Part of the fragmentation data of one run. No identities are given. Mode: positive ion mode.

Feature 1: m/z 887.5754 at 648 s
{"masses": [887.573,885.557,869.567,820.630,610.274,609.271,608.260,593.262,592.263,591.259],
 "heights": [27,12,12,13,17,46,15,13,39,100]}

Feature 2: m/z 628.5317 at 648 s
{"masses": [628.536,626.534,625.480,369.231,311.210,299.188,253.176,209.171,99.011,84.993],
 "heights": [8,100,14,4,14,5,3,4,8,10]}

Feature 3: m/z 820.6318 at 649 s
{"masses": [820.631,818.611,817.621,817.553,760.529,759.536,753.543,635.527,383.358,146.954],
 "heights": [100,3,2,1,2,6,1,1,1,1]}

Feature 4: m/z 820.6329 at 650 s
{"masses": [820.633,818.692,818.615,817.609,760.534,759.533,636.540,349.151,184.048,146.953],
 "heights": [100,2,4,3,2,5,1,1,1,1]}

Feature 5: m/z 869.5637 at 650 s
{"masses": [869.565,867.688,685.611,594.279,593.272,592.264,591.260,534.252,533.253,104.076],
 "heights": [100,3,2,3,10,23,46,3,3,3]}

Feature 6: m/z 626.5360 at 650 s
{"masses": [626.536,624.520,624.036,623.031,562.514,311.208,257.230,209.171,99.011,84.993],
 "heights": [100,12,6,14,4,12,3,5,7,20]}

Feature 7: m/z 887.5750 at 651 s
{"masses": [887.575,869.564,610.275,609.271,608.265,593.267,592.263,591.260,559.233,531.237],
 "heights": [24,11,23,49,16,10,44,100,10,10]}

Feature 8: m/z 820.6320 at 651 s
{"masses": [820.633,818.713,818.610,817.618,760.536,759.539,635.543,613.552,184.051,146.956],
 "heights": [100,4,12,5,10,13,3,4,3,5]}

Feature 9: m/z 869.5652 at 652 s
{"masses": [869.562,867.705,867.634,595.277,594.279,593.276,592.268,591.257,534.257,533.254],
 "heights": [62,9,7,9,24,100,58,37,10,40]}

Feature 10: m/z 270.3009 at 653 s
{"masses": [270.300,254.236,226.235,187.205,186.200,156.150,133.074,117.042,102.096,97.071],
 "heights": [100,2,14,6,41,2,2,2,4,2]}

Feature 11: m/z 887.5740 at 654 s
{"masses": [887.576,869.564,610.273,609.269,608.263,592.261,591.259,559.230,549.248,531.238],
 "heights": [27,10,21,42,17,43,100,8,8,13]}

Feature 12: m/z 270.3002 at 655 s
{"masses": [270.300,268.248,227.242,226.233,187.203,186.199,163.026,156.150,147.091,102.093],
 "heights": [100,4,2,14,4,32,2,2,4,4]}

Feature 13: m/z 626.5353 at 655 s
{"masses": [626.534,624.521,624.038,623.031,565.457,355.060,339.183,311.208,99.011,84.992],
 "heights": [100,14,14,38,7,6,7,14,34,6]}

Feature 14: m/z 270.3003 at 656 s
{"masses": [270.300,256.252,254.226,226.234,199.127,187.203,186.199,184.183,128.112,83.049],
 "heights": [100,2,3,13,2,8,33,4,3,5]}

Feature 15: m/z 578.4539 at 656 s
{"masses": [578.454,576.427,575.412,325.203,276.216,210.086,197.075,196.073,151.049,151.010],
 "heights": [66,2,3,3,3,3,8,100,2,2]}

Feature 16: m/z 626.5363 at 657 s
{"masses": [626.533,624.519,624.035,623.488,623.034,541.001,355.056,311.207,99.012,84.992],
 "heights": [100,13,9,6,44,6,4,7,25,7]}

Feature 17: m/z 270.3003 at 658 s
{"masses": [270.299,254.234,230.119,227.238,226.234,187.206,186.199,184.182,145.079,102.094],
 "heights": [100,3,2,9,17,4,27,4,4,7]}

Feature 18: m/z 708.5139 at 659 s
{"masses": [665.462,664.457,663.455,608.394,607.390,552.330,551.327,496.264,495.262,439.197],
 "heights": [9,35,78,46,89,39,100,26,82,16]}

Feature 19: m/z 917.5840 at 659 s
{"masses": [917.584,886.561,885.558,640.288,639.281,608.257,607.255,580.264,579.260,552.271],
 "heights": [100,26,40,33,76,13,28,22,38,13]}

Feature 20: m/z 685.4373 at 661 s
{"masses": [685.437],
 "heights": [100]}

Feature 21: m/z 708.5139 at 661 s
{"masses": [664.457,663.455,609.398,608.393,607.389,552.330,551.326,496.266,495.262,439.198],
 "heights": [35,71,8,40,91,36,100,27,83,14]}

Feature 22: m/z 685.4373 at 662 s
{"masses": [685.437],
 "heights": [100]}

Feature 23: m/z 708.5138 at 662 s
{"masses": [665.460,664.458,663.455,608.395,607.391,552.330,551.327,496.265,495.262,439.197],
 "heights": [7,32,66,39,94,38,100,30,87,18]}

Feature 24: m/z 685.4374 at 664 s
{"masses": [685.437,682.594],
 "heights": [100,1]}

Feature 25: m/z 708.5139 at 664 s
{"masses": [664.458,663.457,609.397,608.394,607.391,552.330,551.328,496.265,495.263,439.200],
 "heights": [33,63,10,43,94,43,100,25,94,18]}

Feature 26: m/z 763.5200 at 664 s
{"masses": [761.647,760.647,760.524,719.575,383.358,378.226,377.223,196.072,102.096,101.038],
 "heights": [46,73,11,5,7,6,8,21,5,100]}

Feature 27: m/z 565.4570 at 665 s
{"masses": [565.456,563.445,310.301,310.209,309.206,264.252,213.147,161.108,158.939,149.106],
 "heights": [26,29,9,21,100,6,6,8,13,7]}

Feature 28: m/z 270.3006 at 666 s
{"masses": [270.299,268.247,226.235,204.047,187.204,186.199,184.184,134.973,119.059,111.084],
 "heights": [100,4,19,3,10,24,2,2,2,3]}

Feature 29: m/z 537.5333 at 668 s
{"masses": [537.538,310.294,300.297,299.293,284.274,283.269,282.265,281.281,256.250],
 "heights": [2,1,4,23,2,21,100,15,1]}

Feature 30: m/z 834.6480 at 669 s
{"masses": [834.648,832.649,832.110,831.613,831.104,830.611,496.326,224.180],
 "heights": [100,1,1,2,1,1,1,1]}

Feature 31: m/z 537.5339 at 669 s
{"masses": [537.535,535.516,311.285,300.297,299.292,284.265,283.268,282.265,281.282,264.257],
 "heights": [3,2,1,5,17,1,20,100,16,1]}

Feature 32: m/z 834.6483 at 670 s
{"masses": [834.649,832.628,831.630,831.113],
 "heights": [100,1,1,1]}

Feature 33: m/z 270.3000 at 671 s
{"masses": [270.299,268.247,254.233,227.239,226.235,187.202,186.201,184.184,102.095,97.068],
 "heights": [100,2,6,3,9,3,32,3,5,2]}

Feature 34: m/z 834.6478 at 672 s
{"masses": [834.648,832.123,831.619,831.112],
 "heights": [100,1,1,1]}

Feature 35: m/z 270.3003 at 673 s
{"masses": [270.300,268.246,230.123,227.235,226.233,186.200,184.184,102.094,100.081,83.049],
 "heights": [100,6,3,7,14,28,4,4,3,3]}

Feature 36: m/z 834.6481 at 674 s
{"masses": [834.649,832.712,832.629,832.115,831.630,831.112,830.629,817.660,769.604,563.469],
 "heights": [100,1,2,2,4,3,1,1,1,1]}

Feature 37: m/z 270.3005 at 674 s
{"masses": [270.300,268.251,254.233,230.120,226.235,187.202,186.200,147.089,105.038,102.095],
 "heights": [100,4,4,3,27,4,32,3,3,7]}

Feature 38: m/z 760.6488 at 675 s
{"masses": [760.646,758.605,757.585,383.356,377.216,371.249,197.083,196.073,184.052,101.037],
 "heights": [100,6,8,5,2,2,3,24,2,2]}

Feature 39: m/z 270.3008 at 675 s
{"masses": [270.300,268.246,254.234,227.239,226.236,187.203,186.199,184.185,142.135,114.099],
 "heights": [100,4,4,3,19,5,32,2,2,2]}

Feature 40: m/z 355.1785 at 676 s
{"masses": [355.178,353.144,195.076,163.054,95.051],
 "heights": [100,10,6,6,6]}

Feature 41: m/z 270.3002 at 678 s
{"masses": [270.299,268.249,254.230,227.245,226.232,193.094,187.204,186.199,184.184,102.095],
 "heights": [100,4,3,4,21,3,5,28,7,5]}

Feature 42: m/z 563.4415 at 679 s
{"masses": [563.441,561.520,561.403,561.357,560.516,307.189,282.265,265.254,264.253,252.253],
 "heights": [100,15,7,5,39,4,11,8,44,4]}

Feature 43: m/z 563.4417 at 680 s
{"masses": [563.441,561.519,561.376,560.519,309.203,308.195,307.191,282.268,264.252,226.939],
 "heights": [100,7,3,27,2,3,12,2,15,3]}

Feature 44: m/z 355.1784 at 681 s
{"masses": [355.176,353.197,353.159,311.343,92.022],
 "heights": [100,11,10,5,5]}

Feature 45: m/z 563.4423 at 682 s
{"masses": [563.442,561.524,561.390,561.126,560.521,310.298,309.207,264.253,226.932,158.939],
 "heights": [100,20,7,7,61,5,10,12,9,6]}

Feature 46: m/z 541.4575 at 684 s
{"masses": [541.457,538.621,499.265,299.292,283.264,282.267,264.254,256.249,161.106,158.945],
 "heights": [100,10,4,5,10,4,11,4,3,3]}

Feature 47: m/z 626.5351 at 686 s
{"masses": [626.536,624.521,624.035,623.032,606.621,560.131,356.345,311.209,99.010,84.994],
 "heights": [100,12,12,43,4,5,4,13,28,13]}

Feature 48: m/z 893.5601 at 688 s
{"masses": [893.562,890.663,616.261,615.257,614.256,583.227,541.243,540.244,539.240,538.229],
 "heights": [29,2,8,18,2,3,7,46,100,2]}

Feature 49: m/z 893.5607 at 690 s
{"masses": [893.560,616.262,615.256,614.244,583.233,541.242,540.243,539.239,538.231,226.931],
 "heights": [32,10,23,3,3,5,37,100,2,1]}

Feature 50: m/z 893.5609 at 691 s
{"masses": [893.561,616.260,615.259,614.254,583.234,542.254,541.246,540.243,539.239,538.224],
 "heights": [31,10,23,4,3,2,8,39,100,2]}

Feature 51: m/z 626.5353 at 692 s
{"masses": [626.535,624.026,623.518,623.028,606.620,540.999,311.211,209.168,99.011,84.993],
 "heights": [100,14,8,38,8,9,13,5,28,20]}

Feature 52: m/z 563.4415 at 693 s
{"masses": [563.442,561.516,561.394,561.351,560.517,560.395,307.195,304.250,226.933,158.939],
 "heights": [100,19,6,5,51,5,7,10,8,6]}

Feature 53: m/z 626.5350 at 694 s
{"masses": [626.534,624.515,624.038,623.511,623.035,311.212,157.025,144.075,99.011,84.993],
 "heights": [100,7,12,8,26,9,5,5,38,19]}

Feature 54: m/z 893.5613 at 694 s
{"masses": [893.574,890.654,889.664,616.253,615.257,614.254,541.247,540.241,539.240,226.934],
 "heights": [20,5,8,7,31,4,10,23,100,4]}

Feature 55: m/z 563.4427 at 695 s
{"masses": [563.442,561.506,561.360,560.516,310.297,307.189,304.250,264.252,226.933,158.939],
 "heights": [100,6,5,23,3,3,4,3,3,4]}

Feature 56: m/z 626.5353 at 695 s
{"masses": [626.534,624.522,624.033,623.029,541.010,371.246,355.057,209.171,99.010,84.992],
 "heights": [100,5,15,32,5,6,7,6,35,9]}

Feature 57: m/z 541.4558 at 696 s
{"masses": [541.459,538.621,311.286,300.320,283.269,283.251,282.266,264.250,256.243,90.940],
 "heights": [100,17,6,7,6,5,18,8,9,8]}

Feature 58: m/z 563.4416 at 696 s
{"masses": [563.440,561.519,561.480,561.371,560.519,310.294,307.189,264.252,158.939,90.940],
 "heights": [100,5,5,6,29,4,6,4,4,5]}

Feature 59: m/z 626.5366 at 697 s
{"masses": [626.536,624.029,623.385,623.032,371.245,356.337,311.211,271.245,99.011,84.993],
 "heights": [100,13,4,33,6,4,5,4,27,5]}

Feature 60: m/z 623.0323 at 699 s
{"masses": [623.032,558.011,541.009,540.003,477.986,475.985,455.981,393.958,351.948,99.010],
 "heights": [100,28,16,89,34,19,22,13,11,14]}

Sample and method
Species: Sarcophyton glaucum
Mass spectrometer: maXis
Study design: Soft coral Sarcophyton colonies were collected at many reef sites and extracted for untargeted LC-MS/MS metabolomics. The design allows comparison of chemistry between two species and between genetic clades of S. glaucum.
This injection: method: C18 reverse phase, ESI positive, maXis; material: soft coral tissue, dried; genotype: clade D; latitude and longitude as deposited: 7.70 N, 134.56 E; extract: dichloromethane-methanol (1:1)
Project: Sarcophyton coral samples from Palau
